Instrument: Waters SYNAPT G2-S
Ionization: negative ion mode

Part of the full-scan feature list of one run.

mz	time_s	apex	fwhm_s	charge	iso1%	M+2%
227.997	104	8.0e2	9	-	-	-
226.877	104	5.4e2	24	-	-	-
351.058	104	4.9e2	10	-	-	-
212.054	106	8.0e2	17	-	-	-
304.916	106	4.5e2	23	-	-	-
244.886	107	8.1e2	5	-	-	-
466.853	108	4.5e2	27	-	-	-
319.066	109	6.3e2	8	-	-	-
421.811	109	4.6e2	11	-	-	-
251.079	110	2.3e3	8	-	-	-
194.905	110	1.1e3	53	-	-	-
254.923	110	7.3e2	6	-	-	-
271.037	112	1.5e3	6	-	-	-
203.050	112	7.4e2	7	-	-	-
322.904	112	4.3e2	12	-	-	-
450.882	114	8.6e2	29	-	-	-
265.119	114	7.2e2	8	-	-	-
266.089	115	7.3e2	8	-	-	-
398.867	116	7.1e2	44	-	-	-
186.930	116	5.6e2	57	-	-	-
102.957	118	4.7e2	36	-	-	-
586.855	118	4.6e2	18	-	-	-
162.893	118	4.6e2	17	-	-	-
166.911	119	7.7e2	29	-	-	-
153.018	120	1.2e3	7	-	-	-
221.004	120	1.0e3	7	-	-	-
257.078	120	6.7e2	7	-	-	-
212.002	120	5.6e2	20	-	-	-
356.979	120	4.3e2	9	-	-	-
142.051	123	7.1e2	7	-	-	-
210.038	124	4.6e2	7	-	-	-
224.938	125	6.7e2	57	-	-	-
254.917	126	6.2e2	19	-	-	-
190.073	127	5.3e2	10	-	-	-
204.981	129	2.2e3	10	1	9	-
514.891	129	6.3e2	26	-	-	-
497.989	136	5.7e2	10	-	-	-
296.100	137	1.9e3	10	1	12	11
299.067	137	7.4e2	9	-	-	-
266.089	139	7.0e2	11	-	-	-
312.093	139	4.8e2	11	-	-	-
144.067	140	2.7e3	5	1	7	-
212.053	140	1.5e3	6	-	-	-
134.047	140	1.4e3	8	-	-	-
331.127	140	7.7e2	6	-	-	-
256.080	140	5.0e2	8	-	-	-
74.025	140	4.9e2	5	-	-	-
195.913	141	5.8e2	21	-	-	-
274.024	141	5.1e2	5	-	-	-
267.096	142	2.2e3	6	1	16	-
245.114	142	1.0e3	6	-	-	-
335.083	142	8.4e2	7	-	-	-
128.035	142	6.2e2	10	-	-	-
360.911	142	5.1e2	7	-	-	-
403.071	143	6.1e2	5	-	-	-
341.084	146	1.3e3	7	-	-	-
255.045	146	5.2e2	6	-	-	-
208.065	147	1.0e3	7	-	-	-
152.035	149	1.1e3	6	-	-	-
220.023	149	9.2e2	5	-	-	-
316.004	149	6.3e2	5	-	-	-
254.924	149	5.8e2	9	-	-	-
339.095	149	5.6e2	4	-	-	-
188.093	150	5.3e2	4	-	-	-
296.100	152	1.3e3	8	1	24	-
374.089	152	5.0e2	5	-	-	-
707.968	153	6.5e2	12	-	-	-
164.057	153	5.9e2	4	-	-	-
410.165	154	5.9e2	7	-	-	-
340.867	154	4.4e2	36	-	-	-
294.029	156	4.0e3	15	1	22	-
368.033	156	3.2e3	11	1	13	-
436.020	156	2.0e3	18	1	24	-
222.030	156	1.5e3	7	-	-	-
362.016	156	1.3e3	10	-	-	-
419.120	156	1.0e3	7	-	-	-
103.055	156	9.8e2	9	-	-	-
571.994	156	9.3e2	15	-	-	-
430.004	156	8.8e2	16	-	-	-
639.980	156	6.2e2	12	-	-	-
565.977	156	5.5e2	15	-	-	-
72.009	156	4.7e2	7	-	-	-
633.965	156	4.4e2	14	-	-	-
487.105	157	2.0e3	6	1	17	-
300.046	157	1.5e3	9	1	22	-
555.094	157	1.4e3	6	1	27	-
504.008	157	1.2e3	17	-	-	-
497.990	157	1.1e3	9	-	-	-
413.101	157	8.7e2	6	-	-	-
623.079	157	8.7e2	9	-	-	-
109.029	157	8.5e2	8	-	-	-
276.085	157	8.3e2	13	-	-	-
262.094	157	6.9e2	11	-	-	-
405.163	157	6.4e2	5	-	-	-
691.065	157	5.3e2	6	-	-	-
674.165	157	5.3e2	5	-	-	-
176.038	157	5.3e2	5	-	-	-
617.064	157	4.3e2	6	-	-	-
241.083	159	2.7e3	6	1	14	-
309.109	160	1.0e3	5	-	-	-
128.035	160	5.1e2	9	-	-	-
275.010	160	4.6e2	9	-	-	-
399.076	160	4.5e2	4	-	-	-
331.091	161	1.5e3	5	-	-	-
253.029	161	8.0e2	7	-	-	-
221.003	161	5.3e2	6	-	-	-
524.886	162	4.9e2	9	-	-	-
202.018	163	6.8e2	6	-	-	-
224.938	164	8.0e2	86	-	-	-
239.996	164	6.9e2	9	-	-	-
267.072	164	6.1e2	6	-	-	-
303.846	164	5.6e2	23	-	-	-
572.114	164	5.2e2	4	-	-	-
243.880	165	2.3e3	234	-	-	-
339.867	165	1.9e3	199	-	-	-
296.100	167	8.0e2	5	-	-	-
271.874	167	6.3e2	20	-	-	-
144.046	168	1.6e3	7	-	-	-
242.012	168	5.0e2	8	-	-	-
330.880	169	6.7e2	5	-	-	-
188.035	169	6.3e2	5	-	-	-
248.005	171	6.0e2	7	-	-	-
174.077	171	5.6e2	4	-	-	-
470.145	171	4.4e2	14	-	-	-
249.062	173	9.6e2	5	-	-	-
271.076	173	4.8e2	5	-	-	-
283.141	173	4.4e2	4	-	-	-
217.017	174	8.8e2	7	-	-	-
185.043	174	7.7e2	14	-	-	-
117.056	174	7.4e2	12	-	-	-
306.918	176	4.2e2	10	-	-	-
398.866	179	7.9e2	58	-	-	-
154.947	179	5.2e2	7	-	-	-
261.008	179	4.2e2	14	-	-	-
256.028	180	3.4e3	7	-	-	-
662.156	180	4.3e2	4	-	-	-
514.892	181	9.4e2	18	-	-	-
308.073	183	2.4e3	4	1	8	-
88.041	183	1.7e3	6	-	-	-
240.085	183	1.6e3	4	-	-	-
146.083	183	1.2e3	4	-	-	-
376.059	183	1.2e3	4	-	-	-
492.192	183	1.1e3	9	1	37	-
354.077	183	8.7e2	4	-	-	-
302.055	183	7.2e2	5	-	-	-
370.041	183	6.5e2	4	-	-	-
444.045	183	6.1e2	6	-	-	-
422.064	183	5.8e2	8	-	-	-
459.194	183	5.4e2	4	-	-	-
252.978	183	5.2e2	8	-	-	-
490.051	183	5.0e2	5	-	-	-
438.031	183	4.5e2	5	-	-	-
272.021	183	4.3e2	9	-	-	-
230.997	184	1.7e3	7	-	-	-
382.099	185	1.1e3	4	-	-	-
160.041	186	1.7e3	9	-	-	-
204.030	186	1.6e3	10	-	-	-
93.035	186	1.1e3	4	-	-	-
254.917	186	6.4e2	10	-	-	-
298.942	186	5.4e2	62	-	-	-
468.150	187	3.0e3	7	1	24	43
398.185	187	2.7e3	7	1	26	-
366.214	187	2.1e3	7	1	27	-
244.887	187	5.0e2	21	-	-	-
315.149	187	5.0e2	8	-	-	-
478.181	189	7.3e2	10	1	29	-
93.035	189	7.2e2	18	-	-	-
396.126	190	1.9e3	6	1	31	-
214.049	190	6.9e2	17	-	-	-
693.246	191	1.2e3	6	2	100	-
489.231	192	2.4e3	6	1	30	-
164.927	192	4.6e2	16	-	-	-
382.894	193	6.0e2	36	-	-	-
185.043	193	4.6e2	7	-	-	-
321.857	194	7.2e2	50	-	-	-
197.043	195	8.6e2	8	-	-	-
274.093	195	4.6e2	6	-	-	-
184.061	196	8.7e2	4	-	-	-
206.044	196	7.8e2	4	-	-	-
274.030	196	6.7e2	4	-	-	-
129.056	197	6.0e2	9	-	-	-
397.859	197	4.7e2	26	-	-	-
323.088	200	3.5e3	5	1	21	-
329.029	200	6.8e2	6	-	-	-
295.139	200	5.4e2	6	-	-	-
520.908	201	1.3e3	58	-	-	-
286.002	202	7.0e2	7	1	21	-
195.913	202	5.2e2	10	-	-	-
303.007	202	5.2e2	7	-	-	-
167.033	203	2.6e3	4	-	-	-
235.019	203	1.1e3	5	-	-	-
229.003	203	6.1e2	3	-	-	-
305.069	203	5.3e2	28	-	-	-
240.910	203	4.7e2	13	-	-	-
128.018	203	4.3e2	6	-	-	-
227.996	204	9.0e2	6	-	-	-
186.929	204	5.2e2	46	-	-	-
586.855	205	5.9e2	96	-	-	-
188.035	206	8.4e2	5	-	-	-
279.101	206	6.8e2	5	-	-	-
144.045	207	1.7e3	5	-	-	-
181.050	207	1.1e3	4	-	-	-
321.106	208	6.2e2	10	-	-	-
253.119	209	1.7e3	6	-	-	-
242.048	209	1.1e3	6	-	-	-
156.066	211	1.1e3	9	-	-	-
224.054	211	6.8e2	12	-	-	-
244.883	211	5.0e2	20	-	-	-
373.118	211	4.3e2	5	-	-	-
277.119	212	4.4e2	13	-	-	-
255.233	213	5.7e2	32	-	-	-
272.882	214	5.3e2	18	-	-	-
222.077	214	4.4e2	9	-	-	-
74.025	215	1.1e3	13	-	-	-
253.028	215	6.5e2	5	-	-	-
540.036	215	5.0e2	4	-	-	-
331.097	217	9.5e2	4	-	-	-
258.041	217	7.7e2	4	-	-	-
279.990	217	5.5e2	9	-	-	-
293.051	219	2.0e3	6	1	27	-
475.031	219	1.5e3	6	1	24	-
339.057	219	1.3e3	8	-	-	-
407.044	219	1.3e3	7	1	23	-
116.051	219	1.2e3	6	-	-	-
361.038	219	1.2e3	9	-	-	-
333.041	219	1.1e3	5	-	-	-
159.093	219	8.7e2	4	-	-	-
142.066	219	8.5e2	6	-	-	-
611.006	219	8.0e2	6	1	22	-
543.019	219	8.0e2	9	1	20	-
429.027	219	6.3e2	7	-	-	-
261.040	219	5.7e2	5	-	-	-
384.152	219	4.7e2	5	-	-	-
604.990	219	4.7e2	7	-	-	-
80.965	219	4.5e2	6	-	-	-
536.999	219	4.5e2	15	-	-	-
508.203	220	1.4e3	4	-	-	-
678.993	220	7.3e2	5	-	-	-
288.040	220	6.6e2	16	-	-	-
507.182	220	5.1e2	4	-	-	-
226.070	222	2.9e3	15	-	-	-
339.153	222	7.9e2	5	-	-	-
264.087	222	7.9e2	6	-	-	-
430.030	222	5.7e2	11	-	-	-
362.043	222	5.2e2	11	-	-	-
244.881	222	5.1e2	18	-	-	-
410.156	223	2.2e3	5	1	17	-
269.066	223	2.1e3	5	-	-	-
337.054	223	1.1e3	6	-	-	-
175.025	223	6.0e2	8	-	-	-
553.058	223	5.7e2	16	-	-	-
169.992	224	7.0e2	7	-	-	-
176.035	224	5.3e2	21	-	-	-
428.099	225	1.3e3	4	-	-	-
237.979	225	8.9e2	5	-	-	-
309.095	226	7.9e2	9	-	-	-
309.145	227	1.3e3	4	-	-	-
520.909	227	1.2e3	22	-	-	-
277.122	227	5.2e2	11	-	-	-
377.133	227	4.7e2	5	-	-	-
225.075	228	7.9e2	7	-	-	-
137.025	228	4.7e2	17	-	-	-
324.022	228	4.6e2	4	-	-	-
278.108	228	4.5e2	10	-	-	-
190.051	229	3.8e3	8	1	14	-
147.033	229	8.3e2	7	-	-	-
241.071	229	7.9e2	5	-	-	-
157.087	229	6.3e2	5	-	-	-
146.025	229	5.9e2	4	-	-	-
203.032	230	1.5e3	5	-	-	-
137.061	230	9.6e2	5	-	-	-
289.111	230	8.9e2	6	-	-	-
271.019	230	7.5e2	3	-	-	-
128.036	231	3.2e3	6	-	-	-
241.119	231	2.4e3	7	1	10	-
417.086	231	1.5e3	15	-	-	-
485.072	231	1.1e3	5	-	-	-
553.063	231	1.0e3	9	-	-	-
343.082	231	1.0e3	6	-	-	-
411.071	231	6.4e2	10	-	-	-
130.088	231	6.0e2	7	-	-	-
197.129	231	4.3e2	6	-	-	-
365.053	233	5.8e2	6	-	-	-
311.112	233	4.5e2	17	-	-	-
297.066	234	1.6e3	6	-	-	-
313.086	234	7.1e2	5	-	-	-
252.087	234	6.0e2	7	-	-	-
415.230	235	1.6e3	7	1	19	-
275.023	235	7.4e2	6	-	-	-
261.979	236	1.4e3	6	-	-	-
307.085	237	2.5e3	5	-	-	-
382.948	237	1.4e3	4	-	-	-
329.068	237	9.9e2	4	-	-	-
360.966	237	9.4e2	4	-	-	-
450.933	237	6.5e2	4	-	-	-
266.994	238	1.0e3	8	-	-	-
241.108	238	6.9e2	4	-	-	-
562.092	238	4.7e2	8	-	-	-
220.062	238	4.2e2	14	-	-	-
158.082	239	3.2e3	11	1	10	-
245.012	239	2.2e3	6	1	16	-
226.070	239	1.5e3	5	-	-	-
74.025	239	5.6e2	9	-	-	-
288.041	239	5.3e2	12	-	-	-
138.056	240	1.2e3	4	-	-	-
272.015	240	1.0e3	3	-	-	-
359.121	240	8.2e2	6	-	-	-
204.028	240	8.1e2	7	-	-	-
517.986	240	6.8e2	6	-	-	-
413.089	241	8.0e2	7	-	-	-
258.038	242	1.1e3	5	-	-	-
238.018	242	5.4e2	6	-	-	-
144.045	242	4.8e2	5	-	-	-
248.095	242	4.5e2	5	-	-	-
190.051	244	6.7e2	6	-	-	-
274.033	244	4.6e2	6	-	-	-
296.015	245	3.3e3	7	1	14	-
308.098	245	2.2e3	6	1	31	-
228.028	245	2.0e3	8	1	13	-
358.054	245	1.8e3	6	-	-	-
364.003	245	1.2e3	6	-	-	-
336.071	245	1.0e3	5	-	-	-
431.989	245	9.3e2	6	-	-	-
227.140	245	8.2e2	17	-	-	-
222.080	245	8.1e2	10	-	-	-
182.022	245	7.3e2	5	-	-	-
260.149	245	6.7e2	4	-	-	-
376.085	245	6.3e2	6	-	-	-
435.854	245	5.5e2	8	-	-	-
383.083	246	2.9e3	4	1	17	-
128.035	246	1.9e3	4	-	-	-
275.104	246	1.7e3	7	-	-	-
451.070	246	1.4e3	4	-	-	-
519.056	246	7.6e2	3	-	-	-
587.046	246	4.6e2	10	-	-	-
188.093	247	6.6e2	15	-	-	-
424.122	247	6.0e2	7	-	-	-
377.065	247	4.4e2	7	-	-	-
408.088	248	5.0e2	6	-	-	-
342.167	248	4.5e2	9	-	-	-
395.040	249	7.4e2	6	-	-	-
514.892	249	6.7e2	32	-	-	-
463.026	249	6.0e2	5	-	-	-
455.094	250	5.1e2	8	-	-	-
308.008	251	3.0e3	7	-	-	-
382.013	251	2.3e3	8	1	15	-
449.999	251	1.9e3	7	1	17	-
314.025	251	1.8e3	7	-	-	-
236.010	251	1.2e3	5	-	-	-
290.065	251	1.2e3	10	-	-	-
517.986	251	1.1e3	4	1	19	-
515.065	251	1.1e3	5	-	-	-
403.994	251	1.1e3	4	-	-	-
585.974	251	9.0e2	8	-	-	-
313.072	251	8.5e2	5	-	-	-
583.051	251	6.3e2	7	-	-	-
579.956	251	5.0e2	4	-	-	-
268.020	251	4.9e2	11	-	-	-
277.975	251	4.9e2	18	-	-	-
397.976	251	4.5e2	5	-	-	-
327.957	251	4.4e2	7	-	-	-
647.944	251	4.2e2	8	-	-	-
262.003	252	1.7e3	6	-	-	-
375.995	252	1.5e3	8	-	-	-
653.962	252	8.8e2	4	-	-	-
443.982	252	8.2e2	4	-	-	-
447.078	252	8.2e2	3	-	-	-
429.068	252	8.0e2	3	-	-	-
163.059	252	7.5e2	5	-	-	-
77.040	252	7.3e2	6	-	-	-
651.039	252	7.2e2	4	-	-	-
511.970	252	6.6e2	6	-	-	-
326.950	252	5.8e2	5	-	-	-
151.040	253	1.3e3	6	-	-	-
376.984	253	5.4e2	5	-	-	-
444.972	253	4.7e2	4	-	-	-
241.009	253	4.4e2	5	-	-	-
289.885	255	1.2e3	235	-	-	-
219.027	255	1.1e3	5	-	-	-
203.002	255	9.0e2	7	-	-	-
239.903	255	8.7e2	169	-	-	-
308.997	255	6.3e2	15	-	-	-
153.019	256	8.6e2	20	-	-	-
242.043	256	6.4e2	3	-	-	-
180.973	257	2.2e3	171	-	-	-
168.990	257	1.3e3	23	-	-	-
343.129	257	1.1e3	3	-	-	-
447.223	257	8.2e2	6	-	-	-
244.885	257	6.5e2	8	-	-	-
298.942	258	6.2e2	42	-	-	-
213.964	259	2.0e3	6	1	12	-
281.106	260	6.3e2	9	-	-	-
178.933	260	6.0e2	6	-	-	-
633.203	260	5.3e2	4	-	-	-
335.032	260	4.5e2	9	-	-	-
310.930	261	1.5e3	77	-	-	-
222.026	261	1.2e3	4	-	-	-
438.136	261	9.6e2	4	-	-	-
290.013	261	8.6e2	4	-	-	-
306.918	261	4.8e2	23	-	-	-
